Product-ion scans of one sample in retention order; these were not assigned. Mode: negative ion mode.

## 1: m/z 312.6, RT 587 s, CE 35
Peak m/z | 140.0 | 154.3 | 178.6 | 188.4 | 197.6 | 208.2 | 212.3 | 224.3 | 252.1 | 264.3 | 272.3 | 276.4 | 292.3 | 312.5
int | 16 | 8 | 11 | 9 | 13 | 16 | 15 | 16 | 14 | 20 | 30 | 9 | 9 | 100

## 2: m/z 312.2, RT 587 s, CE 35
Peak m/z | 138.3 | 139.2 | 251.2 | 263.8 | 267.5 | 271.3 | 276.3 | 291.4
int | 100 | 36 | 27 | 34 | 41 | 34 | 18 | 27

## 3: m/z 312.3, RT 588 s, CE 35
Peak m/z | 138.2 | 204.2 | 208.1 | 244.2 | 265.8 | 275.9 | 291.7 | 292.3
int | 100 | 10 | 17 | 20 | 22 | 30 | 10 | 12

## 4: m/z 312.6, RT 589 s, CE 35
Peak m/z | 186.1 | 188.3 | 189.1 | 208.3 | 228.3 | 252.1 | 263.4 | 264.6 | 268.1 | 272.5 | 292.5
int | 17 | 22 | 32 | 23 | 29 | 36 | 28 | 22 | 26 | 100 | 75

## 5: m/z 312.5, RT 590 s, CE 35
Peak m/z | 160.2 | 168.4 | 178.8 | 189.9 | 208.9 | 218.1 | 232.5 | 264.2 | 264.6 | 272.3 | 272.8 | 276.2 | 292.3 | 294.2
int | 16 | 100 | 16 | 12 | 36 | 16 | 52 | 26 | 56 | 50 | 28 | 14 | 42 | 40

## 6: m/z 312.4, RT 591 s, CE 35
Peak m/z | 188.6 | 206.0 | 244.3 | 272.5 | 292.3
int | 68 | 63 | 92 | 79 | 100

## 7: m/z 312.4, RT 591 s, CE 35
Peak m/z | 138.2 | 160.6 | 178.3 | 182.3 | 205.9 | 220.7 | 244.4 | 251.4 | 252.5 | 263.6 | 265.7 | 272.3 | 276.1 | 312.5
int | 59 | 28 | 20 | 42 | 15 | 22 | 51 | 39 | 20 | 100 | 15 | 89 | 19 | 93

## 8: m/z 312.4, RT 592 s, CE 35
Peak m/z | 252.5 | 263.9 | 272.1 | 292.3 | 312.6
int | 9 | 8 | 4 | 9 | 100

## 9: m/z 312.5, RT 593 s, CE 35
Peak m/z | 118.2 | 180.6 | 188.4 | 192.2 | 204.4 | 221.3 | 228.3 | 244.3 | 252.4 | 263.7 | 264.5 | 272.3 | 292.5 | 312.4
int | 14 | 11 | 15 | 17 | 18 | 11 | 11 | 11 | 21 | 45 | 30 | 24 | 22 | 100

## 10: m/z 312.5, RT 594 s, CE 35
Peak m/z | 206.0 | 208.3 | 224.3 | 244.2 | 252.1 | 263.6 | 265.6 | 272.3 | 292.4 | 312.5
int | 8 | 8 | 8 | 11 | 8 | 13 | 7 | 20 | 37 | 100

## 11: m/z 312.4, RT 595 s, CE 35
Peak m/z | 138.2 | 178.4 | 180.5 | 182.3 | 184.4 | 196.4 | 206.4 | 216.3 | 244.8 | 252.4 | 263.6 | 264.4 | 272.5 | 312.4
int | 45 | 26 | 18 | 20 | 19 | 25 | 24 | 32 | 22 | 24 | 31 | 46 | 65 | 100

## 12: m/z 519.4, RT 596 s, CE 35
Peak m/z | 304.4 | 306.8 | 314.4 | 328.4 | 334.4 | 354.6 | 370.5 | 374.4 | 394.5 | 398.5 | 438.4 | 458.4 | 472.8 | 478.5
int | 39 | 52 | 56 | 39 | 91 | 100 | 39 | 75 | 53 | 43 | 51 | 65 | 84 | 81

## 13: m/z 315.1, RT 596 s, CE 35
Peak m/z | 170.3 | 186.5 | 190.5 | 206.1 | 210.4 | 212.4 | 218.5 | 230.3 | 246.5 | 254.4 | 266.5 | 268.4 | 274.4 | 294.3
int | 44 | 19 | 38 | 19 | 49 | 25 | 21 | 34 | 21 | 23 | 29 | 24 | 60 | 100

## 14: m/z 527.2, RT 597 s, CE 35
Peak m/z | 302.3 | 322.3 | 324.5 | 338.4 | 342.5 | 362.4 | 380.5 | 402.4 | 426.3 | 446.5 | 458.4 | 466.4 | 486.5 | 506.6
int | 70 | 89 | 67 | 76 | 95 | 77 | 56 | 80 | 100 | 56 | 71 | 97 | 76 | 91

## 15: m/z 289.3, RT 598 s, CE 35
Peak m/z | 128.4 | 164.4 | 184.3 | 200.3 | 204.3 | 224.4 | 228.4 | 232.6 | 233.3 | 242.5 | 248.3 | 249.6 | 268.3 | 289.5
int | 20 | 45 | 25 | 20 | 59 | 18 | 75 | 39 | 17 | 58 | 100 | 35 | 65 | 26

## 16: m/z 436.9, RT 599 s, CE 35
Peak m/z | 272.5 | 282.5 | 292.4 | 304.4 | 312.4 | 316.4 | 328.5 | 330.2 | 332.4 | 336.3 | 356.4 | 376.4 | 396.5 | 416.4
int | 56 | 17 | 17 | 31 | 38 | 43 | 18 | 15 | 49 | 16 | 61 | 72 | 100 | 91

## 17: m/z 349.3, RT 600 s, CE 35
Peak m/z | 204.3 | 216.4 | 224.4 | 244.3 | 260.5 | 268.1 | 288.4 | 300.5 | 302.6 | 304.5 | 308.5 | 328.4 | 330.5 | 349.4
int | 13 | 7 | 19 | 15 | 12 | 11 | 16 | 12 | 11 | 13 | 37 | 100 | 9 | 10

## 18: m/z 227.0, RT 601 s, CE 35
Peak m/z | 138.3 | 140.4 | 141.5 | 142.3 | 162.4 | 163.1 | 166.3 | 178.2 | 178.6 | 180.4 | 182.4 | 186.4 | 198.7 | 206.4
int | 11 | 51 | 37 | 100 | 96 | 10 | 31 | 12 | 12 | 29 | 27 | 47 | 27 | 61

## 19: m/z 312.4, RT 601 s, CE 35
Peak m/z | 138.4 | 205.0 | 207.4 | 228.5 | 232.2 | 252.4 | 263.7 | 264.9 | 272.5 | 275.9 | 283.1 | 291.3 | 292.3 | 294.2
int | 100 | 56 | 36 | 36 | 18 | 33 | 87 | 22 | 60 | 80 | 33 | 62 | 80 | 58

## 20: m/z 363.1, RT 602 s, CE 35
Peak m/z | 154.4 | 168.5 | 194.2 | 198.6 | 220.4 | 256.7 | 274.4 | 278.4 | 282.3 | 294.3 | 302.4 | 316.4 | 322.4 | 342.4
int | 6 | 7 | 6 | 5 | 7 | 6 | 17 | 6 | 9 | 8 | 81 | 11 | 91 | 100

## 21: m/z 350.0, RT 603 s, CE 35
Peak m/z | 107.2 | 112.3 | 117.3 | 118.4 | 132.3 | 176.3 | 249.3 | 261.4 | 265.4 | 304.2 | 305.2 | 309.5 | 329.3 | 329.7
int | 6 | 100 | 6 | 4 | 25 | 41 | 4 | 12 | 38 | 12 | 12 | 79 | 32 | 16

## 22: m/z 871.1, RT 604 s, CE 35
Peak m/z | 322.1 | 424.3 | 472.7 | 486.5 | 508.6 | 526.5 | 531.7 | 666.6 | 726.6 | 750.8 | 752.4 | 784.8 | 790.8 | 870.8
int | 53 | 53 | 60 | 64 | 51 | 56 | 56 | 91 | 82 | 53 | 60 | 60 | 64 | 100

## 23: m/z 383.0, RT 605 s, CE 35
Peak m/z | 182.4 | 214.4 | 218.4 | 238.4 | 254.0 | 258.5 | 298.4 | 302.4 | 314.4 | 316.6 | 322.5 | 342.4 | 362.4 | 364.4
int | 12 | 12 | 19 | 35 | 15 | 35 | 25 | 37 | 17 | 17 | 100 | 55 | 81 | 12

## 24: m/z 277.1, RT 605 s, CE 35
Peak m/z | 188.3 | 192.4 | 194.7 | 212.3 | 213.3 | 216.3 | 228.6 | 232.5 | 236.4 | 238.1 | 248.4 | 248.8 | 256.4 | 261.2
int | 6 | 100 | 5 | 15 | 12 | 26 | 8 | 15 | 26 | 7 | 5 | 6 | 49 | 5

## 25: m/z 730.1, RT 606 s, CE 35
Peak m/z | 319.7 | 325.5 | 327.5 | 331.6 | 356.7 | 371.3 | 392.5 | 406.7 | 461.5 | 565.8 | 609.6 | 649.6 | 669.5 | 729.7
int | 28 | 33 | 25 | 25 | 27 | 28 | 29 | 28 | 35 | 84 | 27 | 26 | 42 | 100

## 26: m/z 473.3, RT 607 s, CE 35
Peak m/z | 304.2 | 320.4 | 328.6 | 332.6 | 344.4 | 348.4 | 356.3 | 368.5 | 372.3 | 388.5 | 392.4 | 412.5 | 432.3 | 452.5
int | 14 | 19 | 100 | 38 | 27 | 47 | 18 | 17 | 42 | 24 | 29 | 67 | 28 | 53

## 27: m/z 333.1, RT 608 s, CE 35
Peak m/z | 182.4 | 188.6 | 198.4 | 202.3 | 208.4 | 228.3 | 248.3 | 252.3 | 270.4 | 272.5 | 292.4 | 312.4 | 314.2 | 333.4
int | 11 | 25 | 9 | 15 | 19 | 29 | 11 | 18 | 10 | 26 | 18 | 100 | 17 | 14

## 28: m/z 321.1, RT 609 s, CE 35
Peak m/z | 148.2 | 170.3 | 196.2 | 214.2 | 216.4 | 232.3 | 236.3 | 240.7 | 252.5 | 260.4 | 274.5 | 280.4 | 300.4 | 302.2
int | 14 | 29 | 13 | 23 | 83 | 47 | 14 | 21 | 19 | 41 | 21 | 20 | 100 | 16

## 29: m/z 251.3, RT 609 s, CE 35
Peak m/z | 108.2 | 146.4 | 158.5 | 162.6 | 164.3 | 166.3 | 178.6 | 182.3 | 186.5 | 206.2 | 210.4 | 214.6 | 222.7 | 230.4
int | 11 | 19 | 19 | 9 | 8 | 26 | 19 | 45 | 24 | 25 | 60 | 10 | 28 | 100

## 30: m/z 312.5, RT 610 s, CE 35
Peak m/z | 164.3 | 228.4 | 232.3 | 244.1 | 252.3 | 263.6 | 272.6 | 292.0
int | 42 | 35 | 35 | 100 | 22 | 70 | 90 | 28

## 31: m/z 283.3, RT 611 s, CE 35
Peak m/z | 116.3 | 166.1 | 194.2 | 198.5 | 216.3 | 218.4 | 222.3 | 234.3 | 238.2 | 242.4 | 243.2 | 254.1 | 262.4 | 264.4
int | 22 | 19 | 18 | 25 | 44 | 16 | 29 | 20 | 41 | 36 | 21 | 21 | 100 | 17

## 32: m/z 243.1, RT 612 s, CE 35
Peak m/z | 116.1 | 128.1 | 130.4 | 138.4 | 158.1 | 174.5 | 178.3 | 181.6 | 182.4 | 196.8 | 198.5 | 202.3 | 222.2 | 223.3
int | 21 | 17 | 46 | 17 | 19 | 18 | 23 | 26 | 33 | 12 | 22 | 30 | 100 | 12

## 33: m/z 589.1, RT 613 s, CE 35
Peak m/z | 318.7 | 324.2 | 354.3 | 364.4 | 380.2 | 424.5 | 448.4 | 462.5 | 464.6 | 488.5 | 508.5 | 528.5 | 568.5 | 570.6
int | 59 | 44 | 50 | 55 | 50 | 77 | 71 | 49 | 77 | 63 | 53 | 63 | 100 | 45

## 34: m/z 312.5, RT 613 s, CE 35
Peak m/z | 188.2 | 228.3 | 263.6 | 272.4 | 292.5 | 294.0
int | 15 | 30 | 92 | 51 | 100 | 12

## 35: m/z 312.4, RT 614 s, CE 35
Peak m/z | 210.4 | 265.5 | 272.4 | 292.3 | 312.6
int | 7 | 7 | 9 | 13 | 100

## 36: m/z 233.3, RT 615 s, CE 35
Peak m/z | 164.5 | 186.5 | 188.9 | 192.3 | 192.8 | 204.1 | 205.1 | 212.5 | 214.3 | 233.5
int | 26 | 19 | 16 | 21 | 3 | 10 | 3 | 46 | 100 | 39

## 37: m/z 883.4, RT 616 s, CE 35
Peak m/z | 152.3 | 240.6 | 296.1 | 302.6 | 303.6 | 416.7 | 434.7 | 438.6 | 578.9 | 596.9 | 600.8 | 883.3
int | 10 | 8 | 2 | 31 | 5 | 85 | 3 | 8 | 31 | 33 | 4 | 100

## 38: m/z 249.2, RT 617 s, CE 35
Peak m/z | 160.5 | 164.3 | 182.2 | 188.2 | 188.8 | 208.4 | 220.1 | 228.5 | 229.3 | 249.6
int | 20 | 10 | 34 | 43 | 4 | 43 | 13 | 100 | 10 | 50

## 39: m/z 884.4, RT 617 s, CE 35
Peak m/z | 153.0 | 240.5 | 280.6 | 297.4 | 302.7 | 303.6 | 314.6 | 416.6 | 417.7 | 439.6 | 578.9 | 579.8 | 597.9 | 884.3
int | 2 | 3 | 8 | 9 | 36 | 22 | 5 | 33 | 30 | 4 | 13 | 10 | 5 | 100

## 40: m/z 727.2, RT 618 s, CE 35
Peak m/z | 304.6 | 314.3 | 374.5 | 392.4 | 403.6 | 406.5 | 412.5 | 458.6 | 478.6 | 482.5 | 496.5 | 498.4 | 582.6 | 706.6
int | 74 | 45 | 68 | 50 | 47 | 50 | 47 | 62 | 51 | 86 | 53 | 100 | 54 | 58

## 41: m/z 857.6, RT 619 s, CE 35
Peak m/z | 240.4 | 297.7 | 300.3 | 302.7 | 304.6 | 314.5 | 390.7 | 408.8 | 438.6 | 552.8 | 570.9 | 600.8 | 618.9 | 857.2
int | 2 | 5 | 1 | 45 | 2 | 8 | 48 | 7 | 8 | 30 | 11 | 5 | 2 | 100

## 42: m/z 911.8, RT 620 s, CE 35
Peak m/z | 308.7 | 309.6 | 330.9 | 417.5 | 418.5 | 578.8 | 599.4 | 606.8 | 607.8 | 623.6 | 711.5 | 727.4 | 751.8 | 911.4
int | 16 | 26 | 19 | 13 | 11 | 9 | 18 | 20 | 10 | 9 | 8 | 20 | 12 | 100

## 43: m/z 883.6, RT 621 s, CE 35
Peak m/z | 280.5 | 302.7 | 314.5 | 416.7 | 434.8 | 438.6 | 578.9 | 596.8 | 600.9 | 883.3
int | 2 | 51 | 4 | 70 | 3 | 3 | 39 | 9 | 3 | 100

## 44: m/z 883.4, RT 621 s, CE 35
Peak m/z | 152.5 | 222.3 | 239.8 | 280.5 | 297.3 | 302.7 | 314.4 | 416.6 | 434.6 | 438.6 | 456.6 | 578.9 | 596.9 | 883.3
int | 4 | 3 | 2 | 14 | 4 | 56 | 5 | 92 | 3 | 9 | 3 | 27 | 5 | 100

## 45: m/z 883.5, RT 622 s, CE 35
Peak m/z | 152.4 | 280.8 | 302.8 | 416.6
int | 35 | 100 | 16 | 6

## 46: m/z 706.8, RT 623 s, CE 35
Peak m/z | 255.0 | 388.5 | 398.5 | 422.3 | 462.3 | 477.5 | 478.4 | 482.4 | 606.4
int | 19 | 31 | 12 | 100 | 75 | 12 | 12 | 19 | 12

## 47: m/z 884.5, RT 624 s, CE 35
Peak m/z | 240.5 | 241.0 | 280.6 | 281.7 | 297.4 | 301.1 | 302.7 | 303.2 | 303.6 | 314.5 | 416.5
int | 16 | 5 | 100 | 49 | 12 | 42 | 84 | 12 | 19 | 49 | 21

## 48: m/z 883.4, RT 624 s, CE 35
Peak m/z | 240.2 | 241.0 | 302.6 | 303.3 | 314.3 | 315.5 | 416.6 | 434.6 | 438.7 | 578.8 | 596.9 | 600.8 | 618.7 | 883.3
int | 9 | 2 | 50 | 2 | 4 | 5 | 83 | 3 | 7 | 29 | 13 | 5 | 2 | 100

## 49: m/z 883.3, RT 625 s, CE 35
Peak m/z | 152.3 | 222.3 | 240.4 | 258.7 | 280.6 | 281.3 | 302.8 | 314.5 | 404.2 | 416.7 | 453.4 | 596.8 | 618.8 | 883.4
int | 20 | 4 | 4 | 3 | 83 | 17 | 44 | 100 | 4 | 37 | 4 | 16 | 4 | 7

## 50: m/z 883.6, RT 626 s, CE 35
Peak m/z | 280.8 | 302.6 | 303.4 | 303.9 | 416.6 | 434.6 | 438.6 | 578.9 | 596.8 | 600.8 | 619.1 | 883.3
int | 3 | 26 | 3 | 4 | 86 | 2 | 2 | 29 | 6 | 6 | 6 | 100

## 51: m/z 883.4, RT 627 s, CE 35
Peak m/z | 152.5 | 280.3 | 280.8 | 300.8 | 302.8 | 579.0
int | 33 | 6 | 89 | 47 | 100 | 42

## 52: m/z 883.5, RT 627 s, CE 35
Peak m/z | 152.5 | 280.8 | 302.2 | 302.7 | 303.9 | 416.6 | 578.9 | 883.2
int | 2 | 100 | 41 | 23 | 3 | 10 | 3 | 9

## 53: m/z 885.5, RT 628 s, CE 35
Peak m/z | 216.5 | 297.4 | 300.7 | 302.7 | 303.6 | 304.7 | 416.6 | 417.7 | 418.7 | 578.9 | 579.8 | 580.8 | 598.8 | 885.3
int | 3 | 4 | 9 | 30 | 10 | 6 | 13 | 21 | 34 | 4 | 9 | 16 | 5 | 100

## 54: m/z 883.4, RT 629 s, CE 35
Peak m/z | 152.5 | 222.3 | 240.5 | 280.6 | 302.7 | 304.1 | 314.6 | 416.7 | 434.5 | 438.6 | 578.9 | 596.9 | 600.8 | 883.3
int | 6 | 2 | 3 | 7 | 44 | 3 | 6 | 73 | 3 | 2 | 41 | 9 | 4 | 100

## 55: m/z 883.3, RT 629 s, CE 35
Peak m/z | 152.3 | 240.8 | 280.6 | 297.4 | 302.7 | 303.7 | 314.5 | 416.6 | 438.6 | 578.8 | 596.8 | 601.0 | 883.3
int | 2 | 4 | 9 | 3 | 60 | 2 | 5 | 81 | 4 | 36 | 12 | 4 | 100

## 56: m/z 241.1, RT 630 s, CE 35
Peak m/z | 116.4 | 130.4 | 132.5 | 136.3 | 154.3 | 156.5 | 168.4 | 176.2 | 178.3 | 178.8 | 192.4 | 196.5 | 200.5 | 220.4
int | 57 | 21 | 69 | 14 | 33 | 43 | 10 | 20 | 13 | 11 | 13 | 71 | 31 | 100

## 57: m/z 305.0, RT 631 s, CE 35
Peak m/z | 154.3 | 165.8 | 176.3 | 180.3 | 198.3 | 200.5 | 204.4 | 212.7 | 216.4 | 220.3 | 240.6 | 244.2 | 264.4 | 284.4
int | 33 | 14 | 19 | 55 | 42 | 39 | 21 | 16 | 23 | 89 | 40 | 92 | 100 | 73

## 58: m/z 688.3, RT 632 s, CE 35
Peak m/z | 226.3 | 226.7 | 252.5 | 301.2 | 306.4 | 315.4 | 323.8 | 370.6 | 443.4 | 457.7 | 472.7 | 485.3 | 588.5 | 688.6
int | 27 | 62 | 57 | 18 | 15 | 16 | 37 | 20 | 23 | 11 | 100 | 22 | 12 | 31

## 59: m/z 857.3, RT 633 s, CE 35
Peak m/z | 297.7 | 302.6 | 303.8 | 374.3 | 390.7 | 440.5 | 528.6 | 545.6 | 552.7 | 570.9 | 601.1 | 652.7 | 696.7 | 857.3
int | 8 | 41 | 4 | 3 | 65 | 5 | 3 | 3 | 17 | 9 | 5 | 11 | 4 | 100

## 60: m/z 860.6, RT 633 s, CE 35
Peak m/z | 280.6 | 297.5 | 304.4 | 306.7 | 326.7 | 414.5 | 415.5 | 416.8 | 417.5 | 578.1 | 579.2 | 579.8 | 596.5 | 860.3
int | 5 | 3 | 3 | 3 | 6 | 4 | 14 | 12 | 22 | 4 | 3 | 14 | 5 | 100

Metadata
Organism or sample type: Mus musculus
Instrument: ABI Sciex 5500 QTrap
Preparation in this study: Lens homogenized in PBS, chloroform/methanol extraction with NaCl phase separation, dried organic phase reconstituted in chloroform/methanol; reversed-phase C18 LC, negative mode on ABI Sciex 5500 QTrap (EMS with IDA, precursor scans).
This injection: genotype: wild type; time: embryonic day 18.5; material: embryonic eye lens; method: EMS with IDA, negative mode, C18; chromatography: Reversed phase; Thermo Accucore C18 (100 x 4.6mm, 2um)
Title: Deficiency in glutathione peroxidase 4 (GPX4) results in abnormal lens development and newborn cataract
